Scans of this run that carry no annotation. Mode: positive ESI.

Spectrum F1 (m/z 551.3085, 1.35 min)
strong (>30%): 551.315
medium (5-30%): 104.108 184.073 343.197 521.781
weak (<5%): 455.191 479.185 499.211 502.323 526.327

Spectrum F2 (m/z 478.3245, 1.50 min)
strong (>30%): 337.273 460.281 478.328
medium (5-30%): 263.244 306.278 450.201 476.785
weak (<5%): 62.064 86.099 417.244

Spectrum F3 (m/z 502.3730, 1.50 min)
strong (>30%): 359.208 361.273 443.274 461.192 485.347
medium (5-30%): 165.091 232.981 291.233 313.275 484.281

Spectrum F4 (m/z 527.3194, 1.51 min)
strong (>30%): 527.312
medium (5-30%): 124.998 163.111 166.064 184.072 184.081
weak (<5%): 240.105

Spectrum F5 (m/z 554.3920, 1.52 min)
strong (>30%): 184.074 496.340
medium (5-30%): 554.389
weak (<5%): 478.327

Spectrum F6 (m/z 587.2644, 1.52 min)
strong (>30%): 542.209 587.261
medium (5-30%): 116.969 195.033 393.038 528.252

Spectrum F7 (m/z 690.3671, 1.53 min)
strong (>30%): 184.073 496.339
medium (5-30%): 690.366
weak (<5%): 478.331

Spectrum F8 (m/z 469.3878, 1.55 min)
strong (>30%): 415.356 433.367 469.390
medium (5-30%): 291.232 331.337 349.345 367.353 397.356 405.369 451.374

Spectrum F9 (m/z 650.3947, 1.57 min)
strong (>30%): 650.404
medium (5-30%): 184.074 648.330
weak (<5%): 104.108 509.277 517.168 529.146 547.164 547.199 632.369

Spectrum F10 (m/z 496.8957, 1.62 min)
strong (>30%): 184.074 478.329
medium (5-30%): 86.098 104.109 125.001 313.275
weak (<5%): 166.062 258.111 419.257 494.767

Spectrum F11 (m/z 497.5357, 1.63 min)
strong (>30%): 184.074 185.077 479.333
medium (5-30%): 86.099 104.109 105.112 125.001 314.277 495.771
weak (<5%): 166.063

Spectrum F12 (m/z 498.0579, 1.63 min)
strong (>30%): 184.075 185.077 479.333
medium (5-30%): 104.109 105.114 125.001 186.079 314.279 480.333 495.769

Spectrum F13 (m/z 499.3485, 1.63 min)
strong (>30%): 499.347
medium (5-30%): 184.074 185.077 186.078 481.338
weak (<5%): 86.099 104.108 105.111 187.082 497.765

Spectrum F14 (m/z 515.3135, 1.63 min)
strong (>30%): 515.314
medium (5-30%): 104.109 478.332 485.776
weak (<5%): 162.948 313.274 419.183 431.187 475.211 478.262

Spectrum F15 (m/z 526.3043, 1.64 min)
strong (>30%): 184.075 526.301
medium (5-30%): 86.104 104.108 162.946 184.094 262.081

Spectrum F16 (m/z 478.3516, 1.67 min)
strong (>30%): 125.002 163.016 229.002 419.256 436.174 461.199
medium (5-30%): 86.100 230.011 418.153 418.184

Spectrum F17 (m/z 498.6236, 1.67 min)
strong (>30%): 184.074 185.077 186.078 480.334
medium (5-30%): 86.099 104.109 105.112 125.001
weak (<5%): 315.280 421.263

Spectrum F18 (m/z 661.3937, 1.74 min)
strong (>30%): 485.263 544.337
medium (5-30%): 184.073 195.033 431.194 485.288 518.332 540.320 601.321 602.369

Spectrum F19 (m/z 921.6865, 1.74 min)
strong (>30%): 426.357 921.689
medium (5-30%): 544.337
weak (<5%): 104.109 184.075 518.318 529.458 861.497 861.516 885.555

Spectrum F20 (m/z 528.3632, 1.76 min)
strong (>30%): 469.291 528.361
medium (5-30%): 104.109 339.290 425.264 478.326
weak (<5%): 161.019 498.783 504.346 526.706

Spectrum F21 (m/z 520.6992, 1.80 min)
strong (>30%): 184.075
medium (5-30%): 104.109 146.984 461.269 502.354 502.402

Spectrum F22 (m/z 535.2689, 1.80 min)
strong (>30%): 184.075 535.266
medium (5-30%): 59.065 104.106 125.002 339.294 414.948 476.231 477.216 504.343

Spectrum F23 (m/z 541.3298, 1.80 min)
strong (>30%): 541.329
medium (5-30%): 104.108 339.290 457.203 504.350 511.789 539.630
weak (<5%): 162.945 500.207 504.275

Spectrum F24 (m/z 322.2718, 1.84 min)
strong (>30%): 281.182
medium (5-30%): 147.116 153.160 161.851 197.106 221.151 239.113 299.191 305.270
weak (<5%): 239.148

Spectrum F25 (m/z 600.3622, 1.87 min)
strong (>30%): 184.074 600.367
medium (5-30%): 262.052 319.196 320.200
weak (<5%): 104.107 526.265 539.205 544.331 559.353

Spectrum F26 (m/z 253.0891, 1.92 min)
strong (>30%): 59.064 116.968 195.035
medium (5-30%): 134.978 253.093
weak (<5%): 88.938 114.953 152.990

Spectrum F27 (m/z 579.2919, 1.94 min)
strong (>30%): 579.299
medium (5-30%): 59.068 519.230
weak (<5%): 279.017 279.110 385.170 391.009 411.050 465.191 519.253

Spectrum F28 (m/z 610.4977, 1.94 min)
strong (>30%): 575.463 593.478
medium (5-30%): 184.075 389.341 415.217 416.211 435.350 494.283 539.438 557.453

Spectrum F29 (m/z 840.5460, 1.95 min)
strong (>30%): 840.542
medium (5-30%): 646.408 737.182
weak (<5%): 104.109 184.076 504.276 532.348 560.308 780.368 780.397

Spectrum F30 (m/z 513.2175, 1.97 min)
strong (>30%): 457.152 513.219
medium (5-30%): 184.074 232.982
weak (<5%): 125.000 186.079 319.194 327.289

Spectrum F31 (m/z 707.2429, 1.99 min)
strong (>30%): 427.012 457.152 513.213 707.247
medium (5-30%): 217.018 513.366 603.198 604.194
weak (<5%): 510.365 647.275

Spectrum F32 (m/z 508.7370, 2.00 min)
strong (>30%): 104.108 184.073 367.282
medium (5-30%): 125.001 163.075

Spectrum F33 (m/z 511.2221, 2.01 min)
strong (>30%): 184.073
medium (5-30%): 104.108 105.112 125.001 185.076 328.294 492.341 493.350
weak (<5%): 86.098 434.277

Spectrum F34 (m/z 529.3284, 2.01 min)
strong (>30%): 529.330
medium (5-30%): 104.109 162.946 433.211 445.198 492.283 492.341
weak (<5%): 327.284 499.791 499.809

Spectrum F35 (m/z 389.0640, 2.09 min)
strong (>30%): 116.969 195.037
medium (5-30%): 371.054
weak (<5%): 134.979 152.989 389.067

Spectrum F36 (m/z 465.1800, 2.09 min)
strong (>30%): 213.054 259.014 465.180
medium (5-30%): 113.002 147.020 195.041 283.053 409.116
weak (<5%): 116.970 117.010

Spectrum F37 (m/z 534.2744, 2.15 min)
strong (>30%): 433.153 534.274
medium (5-30%): 377.093 489.218
weak (<5%): 244.998 321.029 478.206

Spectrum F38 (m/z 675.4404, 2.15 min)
strong (>30%): 675.443
medium (5-30%): 184.071 185.072 616.217 617.179
weak (<5%): 184.091 433.158 507.266 615.207 615.305

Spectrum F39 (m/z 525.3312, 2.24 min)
strong (>30%): 184.073
medium (5-30%): 185.076 507.360
weak (<5%): 86.098 125.000

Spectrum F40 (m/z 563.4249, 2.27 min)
strong (>30%): 563.429
medium (5-30%): 283.187 339.253 504.254
weak (<5%): 162.961 283.209 448.214 503.210 503.244 503.294

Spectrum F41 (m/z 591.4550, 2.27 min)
strong (>30%): 591.461
medium (5-30%): 339.251 489.234 490.227
weak (<5%): 232.987 233.993 531.261 550.249 573.418 573.446

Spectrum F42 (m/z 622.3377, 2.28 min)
strong (>30%): 622.339
medium (5-30%): 162.949 184.076 428.012 459.222 562.324 602.159 604.034
weak (<5%): 427.014 562.302

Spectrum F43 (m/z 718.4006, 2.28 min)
strong (>30%): 524.367
medium (5-30%): 184.072 506.373
weak (<5%): 506.400 568.521

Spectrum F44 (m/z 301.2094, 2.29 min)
strong (>30%): 301.211
weak (<5%): 180.971

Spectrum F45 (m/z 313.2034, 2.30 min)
strong (>30%): 295.196
medium (5-30%): 91.057 149.025 313.202
weak (<5%): 56.969 59.063 118.086 205.085

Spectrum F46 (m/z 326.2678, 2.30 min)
strong (>30%): 195.038 285.242 308.253 308.262
medium (5-30%): 59.063 71.089 79.059 86.026 264.265

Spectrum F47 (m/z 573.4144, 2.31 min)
strong (>30%): 573.417
medium (5-30%): 195.035 341.314 453.179 487.283 513.224 555.431
weak (<5%): 116.967 146.987 514.295

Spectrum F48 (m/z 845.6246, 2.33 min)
strong (>30%): 651.439 845.625
medium (5-30%): 524.365 785.420
weak (<5%): 104.111 184.079

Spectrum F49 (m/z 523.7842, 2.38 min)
strong (>30%): 184.074 506.364
medium (5-30%): 125.001 341.302

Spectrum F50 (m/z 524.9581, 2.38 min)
strong (>30%): 184.074 506.359
medium (5-30%): 86.099 104.108 125.000 258.110 341.307 507.363
weak (<5%): 166.063 447.290

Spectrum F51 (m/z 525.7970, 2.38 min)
strong (>30%): 184.074 507.363
medium (5-30%): 86.099 104.109 105.111 125.001 185.077 342.309 523.710
weak (<5%): 448.286

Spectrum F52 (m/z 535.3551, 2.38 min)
strong (>30%): 535.357
medium (5-30%): 104.110 341.307 447.289 490.326 506.356 524.377 526.363
weak (<5%): 163.016 506.372

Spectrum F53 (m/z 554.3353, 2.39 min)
strong (>30%): 371.105 554.342
medium (5-30%): 104.109 203.005 223.072 413.267
weak (<5%): 86.098 104.122 184.073 262.084

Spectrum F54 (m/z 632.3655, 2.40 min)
strong (>30%): 535.354 547.360
medium (5-30%): 104.108 184.076 506.364 547.340 632.367
weak (<5%): 546.348

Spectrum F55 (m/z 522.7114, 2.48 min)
strong (>30%): 104.109 184.074 459.222 504.342
medium (5-30%): 136.934 192.958 477.240 491.797 500.794 506.375

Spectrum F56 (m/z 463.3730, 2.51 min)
strong (>30%): 403.211 463.371
medium (5-30%): 321.207 419.314 422.296
weak (<5%): 403.236 427.404

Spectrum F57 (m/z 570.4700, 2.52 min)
strong (>30%): 311.296 570.469
medium (5-30%): 215.127
weak (<5%): 184.075 376.327 404.183

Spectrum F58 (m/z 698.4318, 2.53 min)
strong (>30%): 698.438
medium (5-30%): 184.073 195.037 196.039 427.017 504.305 515.368 638.309 639.350 639.377

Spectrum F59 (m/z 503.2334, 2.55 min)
strong (>30%): 321.029 377.091 433.153 503.232
medium (5-30%): 146.875 147.021 175.016 195.036 232.980 321.204

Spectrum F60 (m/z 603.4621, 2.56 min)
strong (>30%): 321.211 603.461
medium (5-30%): 339.226
weak (<5%): 195.037 543.233 567.416

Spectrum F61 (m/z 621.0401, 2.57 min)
strong (>30%): 427.011 603.032 621.040
medium (5-30%): 232.988 324.904 324.925 445.028 603.017
weak (<5%): 411.040 617.500

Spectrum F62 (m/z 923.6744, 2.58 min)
strong (>30%): 923.673
medium (5-30%): 287.158 782.411
weak (<5%): 287.239 863.357

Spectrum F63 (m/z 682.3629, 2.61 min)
strong (>30%): 682.364
medium (5-30%): 581.243 637.304
weak (<5%): 337.027 393.087 469.120 525.179 680.205

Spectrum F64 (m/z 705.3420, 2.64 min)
strong (>30%): 659.284 705.345
medium (5-30%): 69.048 645.319
weak (<5%): 184.078 664.276 703.178

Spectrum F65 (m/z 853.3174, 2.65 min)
strong (>30%): 217.017 659.284 853.316
weak (<5%): 793.241

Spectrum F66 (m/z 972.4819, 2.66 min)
strong (>30%): 637.305
medium (5-30%): 581.242 654.330 972.482

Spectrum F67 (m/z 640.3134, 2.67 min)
strong (>30%): 584.254 640.313
medium (5-30%): 527.187 528.190 583.249
weak (<5%): 395.091 471.123 472.121 525.172 638.282

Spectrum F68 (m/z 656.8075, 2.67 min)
strong (>30%): 581.243 637.304 639.312
medium (5-30%): 525.184 527.186 582.247 583.246 656.810
weak (<5%): 638.298 654.337

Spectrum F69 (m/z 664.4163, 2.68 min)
strong (>30%): 184.074 664.419
weak (<5%): 86.098 125.002 344.306 346.311 552.256 554.251 637.289

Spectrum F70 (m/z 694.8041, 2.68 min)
strong (>30%): 579.537 637.307 694.805
medium (5-30%): 525.175 577.742 581.247 581.267 656.292 686.288
weak (<5%): 337.030

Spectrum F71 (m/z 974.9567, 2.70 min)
strong (>30%): 637.305 659.287 974.955
medium (5-30%): 581.240 654.331 966.447
weak (<5%): 638.307 639.327 640.309

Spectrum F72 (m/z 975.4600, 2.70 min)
strong (>30%): 637.307 638.310 659.289 660.289 975.459
medium (5-30%): 581.239 582.244 654.332 655.330 966.946

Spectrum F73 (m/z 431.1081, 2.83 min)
strong (>30%): 195.036 237.083
medium (5-30%): 116.969 431.114
weak (<5%): 134.979

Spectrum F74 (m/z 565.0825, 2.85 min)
strong (>30%): 371.054
medium (5-30%): 195.036 310.998 329.007 565.082
weak (<5%): 116.969 268.951 353.042

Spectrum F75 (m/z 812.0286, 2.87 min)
strong (>30%): 618.004 812.035
medium (5-30%): 441.987 515.906 575.964 618.172
weak (<5%): 355.879 531.902 617.177

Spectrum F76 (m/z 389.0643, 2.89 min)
strong (>30%): 116.969 195.036
medium (5-30%): 134.979 371.054 389.064
weak (<5%): 152.990

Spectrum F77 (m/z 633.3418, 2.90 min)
strong (>30%): 633.342
medium (5-30%): 271.150 299.150 571.170

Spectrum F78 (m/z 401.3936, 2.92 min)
strong (>30%): 312.298
medium (5-30%): 311.295
weak (<5%): 312.323

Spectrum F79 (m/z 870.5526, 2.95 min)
strong (>30%): 870.548
medium (5-30%): 184.073
weak (<5%): 676.445 852.536

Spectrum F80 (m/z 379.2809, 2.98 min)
strong (>30%): 149.024 379.283
medium (5-30%): 101.064 195.033 214.950 275.005
weak (<5%): 55.063 71.087 113.133 256.998

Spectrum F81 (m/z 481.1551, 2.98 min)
strong (>30%): 481.160
medium (5-30%): 211.013 211.023 211.039 229.029 418.974

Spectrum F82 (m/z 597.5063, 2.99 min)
strong (>30%): 299.269 562.491 579.500
medium (5-30%): 219.173 281.244 455.131 561.483

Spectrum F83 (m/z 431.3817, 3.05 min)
strong (>30%): 116.970 195.037 237.080 431.383
medium (5-30%): 134.981 152.989
weak (<5%): 228.201

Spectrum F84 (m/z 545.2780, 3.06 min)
strong (>30%): 229.004 435.168 545.280
medium (5-30%): 165.030 183.041 379.101
weak (<5%): 435.140

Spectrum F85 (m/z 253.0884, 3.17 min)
strong (>30%): 59.064 116.969 195.036
medium (5-30%): 134.979 253.089
weak (<5%): 88.939 114.953 152.988

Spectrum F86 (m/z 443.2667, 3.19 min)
strong (>30%): 309.210 443.267
medium (5-30%): 323.226 327.220 383.252
weak (<5%): 195.038 324.222 327.247

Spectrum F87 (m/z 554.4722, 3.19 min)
strong (>30%): 311.295 554.477
medium (5-30%): 199.132
weak (<5%): 109.102 355.073 371.100 371.130 494.240 512.242 552.703

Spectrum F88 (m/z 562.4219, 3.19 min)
strong (>30%): 217.018 218.022 562.419
medium (5-30%): 368.289
weak (<5%): 104.108 367.287 501.279 502.264 502.285 520.283

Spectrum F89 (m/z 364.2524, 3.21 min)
strong (>30%): 323.226
medium (5-30%): 329.297 341.233 347.310
weak (<5%): 253.257 255.257

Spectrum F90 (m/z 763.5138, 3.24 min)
strong (>30%): 763.514
medium (5-30%): 309.211 383.246 401.259 419.221 635.493 653.504 727.539
weak (<5%): 327.219 703.303

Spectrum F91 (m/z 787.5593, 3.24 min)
strong (>30%): 443.270 727.544 787.555
medium (5-30%): 309.210 383.248 401.269 503.201 635.494 653.511
weak (<5%): 184.072

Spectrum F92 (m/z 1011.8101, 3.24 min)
strong (>30%): 667.515 1011.809
medium (5-30%): 727.537
weak (<5%): 309.209 383.246 635.487 653.497 705.471

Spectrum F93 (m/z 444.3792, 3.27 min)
strong (>30%): 59.064 324.228 444.379
medium (5-30%): 310.212 323.224 323.239
weak (<5%): 309.213 383.981 384.240

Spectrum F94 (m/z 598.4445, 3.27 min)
strong (>30%): 219.175 220.178
medium (5-30%): 581.378

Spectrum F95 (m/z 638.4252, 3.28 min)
strong (>30%): 638.426
medium (5-30%): 59.065 219.170 220.179 232.979
weak (<5%): 293.000 517.259 518.299 578.245 578.268

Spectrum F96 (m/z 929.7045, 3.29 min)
strong (>30%): 645.362 869.480 869.553
medium (5-30%): 565.361

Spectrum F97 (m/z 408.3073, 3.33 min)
strong (>30%): 221.175 250.178 266.173 408.307
medium (5-30%): 81.021 206.153 220.166 294.168 307.247 362.301

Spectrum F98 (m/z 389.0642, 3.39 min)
strong (>30%): 116.969 195.036
medium (5-30%): 371.054 389.065
weak (<5%): 134.979

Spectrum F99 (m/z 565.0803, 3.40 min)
strong (>30%): 371.055
medium (5-30%): 195.036 329.008 565.083
weak (<5%): 116.968 268.952 310.996 353.043

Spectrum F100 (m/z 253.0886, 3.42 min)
strong (>30%): 59.064 116.969 195.036
medium (5-30%): 134.979 253.090
weak (<5%): 88.937 152.988

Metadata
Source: Homo sapiens
Study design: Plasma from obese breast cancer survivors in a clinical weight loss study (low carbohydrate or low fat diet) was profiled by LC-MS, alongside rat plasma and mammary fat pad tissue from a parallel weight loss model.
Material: plasma
Method: QTOF positive mode
Title: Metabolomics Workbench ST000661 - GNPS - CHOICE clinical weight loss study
